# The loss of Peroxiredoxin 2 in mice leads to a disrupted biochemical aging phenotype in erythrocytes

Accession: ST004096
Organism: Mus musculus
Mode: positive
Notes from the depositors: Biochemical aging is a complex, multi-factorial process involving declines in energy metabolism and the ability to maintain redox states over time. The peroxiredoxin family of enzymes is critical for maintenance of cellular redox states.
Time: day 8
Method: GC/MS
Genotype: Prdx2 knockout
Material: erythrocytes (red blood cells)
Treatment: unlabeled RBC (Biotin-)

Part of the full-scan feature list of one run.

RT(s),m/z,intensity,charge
181,186.1,2.2e7,-
182,142.6,3.3e5,-
182,220.3,1.5e6,-
183,221.1,9.7e7,1
183,205.2,4.8e6,-
183,219.3,3.7e6,-
183,95.0,1.6e6,-
183,206.2,1.6e6,-
183,207.1,1.4e6,1
183,202.9,3.3e5,-
183,187.2,1.5e6,-
186,144.1,1.5e6,-
186,130.1,4.8e6,-
188,244.1,3.3e5,1
188,151.1,6.5e5,-
189,58.1,3.6e6,-
190,145.8,4.8e5,-
190,147.1,8.8e6,1
190,153.0,5.4e6,1
190,155.0,2.4e6,1
190,66.1,1.0e6,-
190,181.1,8.6e5,1
190,131.0,8.5e5,1
190,146.2,7.8e5,-
190,151.8,4.6e5,-
190,183.0,3.6e5,1
190,117.0,3.4e5,-
190,137.0,3.3e5,1
190,93.0,3.2e5,-
192,116.1,5.1e5,-
196,149.1,3.3e5,-
197,56.1,1.0e6,-
197,144.1,5.5e5,-
198,69.1,6.2e5,-
200,143.1,6.1e5,-
201,65.8,3.5e5,-
202,147.1,1.2e7,1
202,203.2,1.2e6,1
202,146.1,8.9e5,-
202,131.1,6.3e5,-
202,114.1,5.7e5,-
202,66.1,7.9e5,-
202,86.6,3.3e5,-
203,58.1,8.8e6,-
203,101.1,7.4e6,-
203,86.1,3.3e6,1
203,56.1,9.2e5,-
203,85.2,4.1e5,-
203,72.0,3.0e6,-
204,157.3,5.4e5,-
204,73.0,3.1e7,1
204,70.1,2.2e7,1
204,144.1,1.3e7,1
204,159.1,9.6e6,1
204,116.1,6.1e6,1
204,102.1,5.1e6,1
204,69.1,3.7e6,-
204,158.1,3.6e6,-
204,59.1,2.3e6,-
204,100.1,1.3e6,-
204,143.1,1.3e6,-
204,68.1,1.1e6,-
204,115.1,8.1e5,-
204,142.1,7.8e5,-
204,55.1,5.8e5,-
204,61.1,5.6e5,-
204,131.1,5.6e5,-
204,57.1,4.8e5,-
204,60.1,4.6e5,-
204,64.3,4.3e5,-
204,54.1,4.0e5,-
204,64.7,4.6e5,-
206,130.1,4.8e6,1
206,158.1,9.7e5,-
206,59.1,5.3e5,-
209,174.1,2.6e7,1
209,86.1,4.1e6,1
209,72.1,1.6e6,-
209,99.0,1.2e6,-
209,131.1,8.9e5,-
209,58.1,7.6e5,-
209,129.6,7.4e5,-
209,114.1,5.8e5,-
209,98.2,5.0e5,-
209,100.0,2.0e7,1
209,73.0,1.7e7,1
209,59.1,6.4e6,1
209,130.0,2.6e6,-
209,189.2,1.2e6,-
209,173.1,1.2e6,-
209,117.1,9.0e5,-
209,172.2,8.3e5,-
209,116.1,5.6e5,-
209,85.1,3.9e5,-
209,115.1,3.6e5,-
209,171.2,3.6e5,-
209,190.2,3.4e5,-
210,56.1,1.5e7,-
210,71.1,6.8e6,-
210,113.1,4.6e6,-
210,70.1,2.1e6,-
210,54.1,6.4e5,-
210,69.2,5.2e5,-
211,112.4,8.6e5,-
211,163.0,2.3e6,1
212,171.1,6.9e6,1
212,170.2,8.4e5,-
212,78.1,7.8e5,-
212,64.1,4.6e5,-
213,143.0,5.9e6,-
213,141.6,1.3e6,-
213,156.2,1.1e6,-
213,173.1,9.5e5,1
213,69.1,8.7e5,-
213,84.2,7.5e5,-
213,130.1,5.8e5,-
213,140.6,4.2e5,-
213,73.0,8.2e7,1
213,144.1,8.0e7,1
213,158.1,2.3e7,1
213,59.1,1.0e7,1
213,102.1,4.9e6,1
213,70.1,4.5e6,-
213,100.1,4.3e6,-
213,142.2,3.0e6,-
213,157.1,2.5e6,-
213,86.1,2.2e6,-
213,98.1,2.1e6,-
213,58.1,2.0e6,-
213,57.1,1.9e6,-
213,55.1,1.5e6,-
213,114.1,1.5e6,-
213,71.1,1.4e6,-
213,84.0,1.2e6,-
213,101.2,1.2e6,-
213,64.6,9.6e5,-
213,128.1,9.4e5,-
213,116.1,6.1e5,-
213,87.1,4.9e5,-
213,99.2,4.8e5,-
213,85.1,4.6e5,-
213,115.1,4.4e5,-
213,54.1,4.0e5,-
219,86.2,4.9e5,-
219,71.1,4.5e5,-
219,72.0,6.1e6,-
219,87.1,4.0e6,1
219,58.1,3.5e6,-
219,74.1,8.5e5,-
219,55.1,4.1e5,-
220,75.0,9.2e5,-
220,129.3,6.9e5,-
220,73.0,8.1e6,-
220,130.1,6.7e6,1
220,158.2,1.2e6,1
220,59.1,7.7e5,1
220,116.1,4.5e5,-
221,279.7,3.3e5,-
221,281.1,1.3e7,1
221,265.1,1.6e6,1
221,207.1,1.4e6,-
221,191.1,1.0e6,-
221,249.1,1.0e6,1
221,193.0,8.5e5,1
221,208.1,4.1e5,-
221,251.1,4.0e5,-
221,279.2,3.9e5,-
222,219.9,6.9e5,-
222,262.6,4.2e5,-
223,221.1,1.6e7,1
223,73.0,1.4e7,1
223,263.2,1.5e6,1
223,205.1,1.2e6,-
223,147.1,1.2e6,1
223,175.0,1.0e6,1
223,133.1,9.3e5,-
223,189.1,7.2e5,-
223,219.2,5.6e5,-
223,59.1,4.4e5,-
223,131.1,3.9e5,-
223,71.8,5.7e5,-
232,86.1,9.7e5,1
232,69.0,4.0e5,-
232,57.1,3.7e5,-
232,183.1,3.6e5,1
233,58.1,4.8e6,1
233,72.1,1.5e6,-
233,56.1,4.3e5,-
233,115.1,1.2e6,1
233,100.1,3.8e5,1
237,75.0,7.8e5,-
237,157.2,4.0e5,1
237,129.0,4.0e5,-
245,73.0,1.5e7,1
245,147.1,1.2e7,1
245,262.1,2.7e6,1
245,151.1,2.3e6,1
245,77.0,2.1e6,1
245,100.0,1.2e6,1
245,72.1,1.2e6,-
245,146.1,1.2e6,-
245,131.1,1.2e6,-
245,266.2,1.0e6,-
245,221.2,5.9e5,-
245,175.1,4.8e5,-
245,145.1,4.5e5,-
245,59.1,4.4e5,1
245,173.3,4.3e5,-
245,168.1,4.3e5,1
245,158.0,4.0e5,-
245,150.1,3.8e5,-
245,267.2,3.8e5,-
245,133.0,3.4e5,-
245,174.1,2.0e6,-
249,207.1,1.0e6,1
251,72.5,6.5e5,-
253,86.2,9.9e5,1
253,115.0,5.5e5,-
254,72.4,3.8e5,-
259,207.1,1.0e6,1
260,174.1,1.9e6,-
260,130.1,1.8e6,-
260,72.0,8.4e5,-
260,100.0,4.4e5,-
260,173.4,3.9e5,-
261,73.0,6.3e7,1
261,147.0,5.1e7,1
261,117.0,4.1e7,1
261,191.1,9.2e6,1
261,190.1,6.7e6,-
261,66.1,5.3e6,-
261,133.0,4.0e6,1
261,59.1,2.9e6,-
261,145.9,2.6e6,-
261,131.0,2.1e6,-
261,219.1,2.0e6,1
261,145.2,2.0e6,-
261,88.1,1.8e6,-
261,58.1,1.4e6,-
261,55.1,1.3e6,-
261,67.0,9.2e5,1
261,101.1,8.6e5,-
261,87.0,8.5e5,-
261,61.1,7.6e5,1
261,189.3,6.5e5,-
261,52.1,6.3e5,-
261,57.1,5.5e5,-
261,102.1,5.5e5,-
261,89.0,4.7e5,1
261,60.1,4.6e5,-
261,70.1,4.4e5,-
261,188.1,4.1e5,-
261,103.0,4.0e5,-
261,175.1,3.3e5,-
262,116.2,3.3e6,-
262,115.0,1.1e6,-
262,71.1,9.5e5,-
262,132.1,7.1e5,-
262,129.2,6.2e5,-
262,144.0,4.0e5,-
265,221.2,7.0e5,-
268,73.0,5.0e6,1
268,103.1,1.0e6,1
268,192.2,6.9e5,1
268,72.2,3.8e5,-
268,188.2,3.3e5,-
268,206.8,3.4e5,-
270,160.1,4.3e5,1
276,147.1,1.3e6,1
281,188.1,6.4e5,1
281,70.1,5.9e5,-
281,59.1,3.7e5,-
281,203.2,3.3e5,1
282,143.1,2.7e6,1
282,75.0,1.1e6,-
282,56.1,3.6e5,-
283,197.5,3.7e5,-
283,85.2,5.7e6,-
283,72.1,3.1e6,-
283,120.0,1.3e6,1
283,255.2,6.1e5,1
283,113.1,3.9e5,-
284,86.1,5.5e7,1
284,73.0,2.5e7,1
284,198.1,6.2e6,1
284,77.0,6.1e6,1
284,58.1,4.1e6,-
284,56.1,3.5e6,-
284,57.1,2.4e6,-
284,70.1,2.2e6,-
284,127.0,1.5e6,1
284,130.1,1.1e6,-
284,69.0,1.0e6,-
284,71.1,8.1e5,-
284,170.1,7.9e5,1
284,76.1,7.1e5,-
284,84.0,6.8e5,-
284,59.1,5.5e5,-
284,55.1,4.4e5,-
284,143.1,3.9e5,-
284,54.1,3.3e5,-
285,115.2,1.3e6,-
285,103.0,3.3e5,-
285,116.1,1.1e7,1
285,147.1,2.4e6,1
285,190.2,5.6e5,-
286,170.1,4.9e5,1
291,80.8,4.0e5,-
291,75.0,1.4e6,1
291,82.1,1.3e6,-
291,55.1,1.2e6,-
291,67.1,1.0e6,1
291,59.1,5.0e5,-
291,83.1,4.2e5,-
291,66.3,3.2e5,-
291,81.1,8.5e5,-
293,143.1,1.8e6,1
293,70.1,3.6e5,-
293,188.2,3.5e5,-
295,71.9,4.9e5,-
295,102.1,1.0e7,1
295,73.0,1.0e7,1
295,147.1,4.7e6,1
295,204.1,7.2e5,-
295,59.1,5.9e5,-
295,101.0,4.1e5,-
295,145.8,3.3e5,-
295,176.2,5.8e5,-
295,66.2,4.9e5,1
295,58.1,3.7e5,-
301,130.1,6.5e5,-
301,188.1,5.0e5,1
301,174.2,3.7e5,1
302,357.2,3.7e5,-
302,73.0,4.1e6,1
302,267.1,1.4e6,-
302,355.2,1.3e6,-
302,356.1,5.1e5,-
302,268.1,4.9e5,-
305,115.9,5.0e5,-
305,158.1,1.8e6,1
305,116.2,5.9e5,1
305,186.3,4.1e5,-
306,147.1,1.0e6,1
308,191.2,6.2e5,-
319,91.1,3.2e6,-
319,92.1,2.0e6,1
319,148.2,1.5e6,1
319,147.1,1.1e6,-
319,65.1,3.5e5,-
321,72.6,3.3e5,-
323,241.1,4.1e5,1
325,147.1,1.7e6,1
325,225.1,5.2e5,1
325,336.1,4.6e5,1
325,261.3,3.9e5,-
325,73.0,5.1e6,-
325,221.2,1.6e6,1
325,74.1,6.7e5,-
325,248.1,5.8e5,1
325,72.2,4.8e5,-
327,126.2,8.0e5,1
327,126.1,1.1e6,1
327,71.1,6.2e5,-
327,56.1,4.8e5,-
327,84.2,4.0e5,1
327,70.1,3.9e5,-
327,99.1,4.0e5,-
327,125.7,5.3e5,-
333,248.1,5.8e5,-
334,73.0,4.4e6,1
334,221.1,2.6e6,1
334,225.1,1.3e6,1
334,72.0,3.5e5,-
338,73.0,6.6e6,1
338,147.1,2.7e6,1
338,192.1,7.6e5,1
338,151.1,7.5e5,1
338,77.0,6.3e5,1
338,174.1,6.2e5,-
338,103.1,6.2e5,1
338,71.9,4.2e5,-
338,131.1,3.3e5,-
342,100.1,8.0e5,1
348,211.0,5.2e5,1
349,174.1,6.1e5,1
360,147.1,1.3e6,1
360,189.2,4.9e5,1
368,170.1,4.8e5,1
371,298.0,8.5e6,-
371,295.2,1.7e6,-
371,281.1,3.5e5,-
371,299.1,2.1e8,1
371,314.1,2.5e7,1
371,133.0,1.4e7,1
371,283.1,1.1e7,1
371,211.0,9.9e6,1
371,207.1,9.9e6,1
371,147.1,7.6e6,1
371,193.0,7.4e6,1
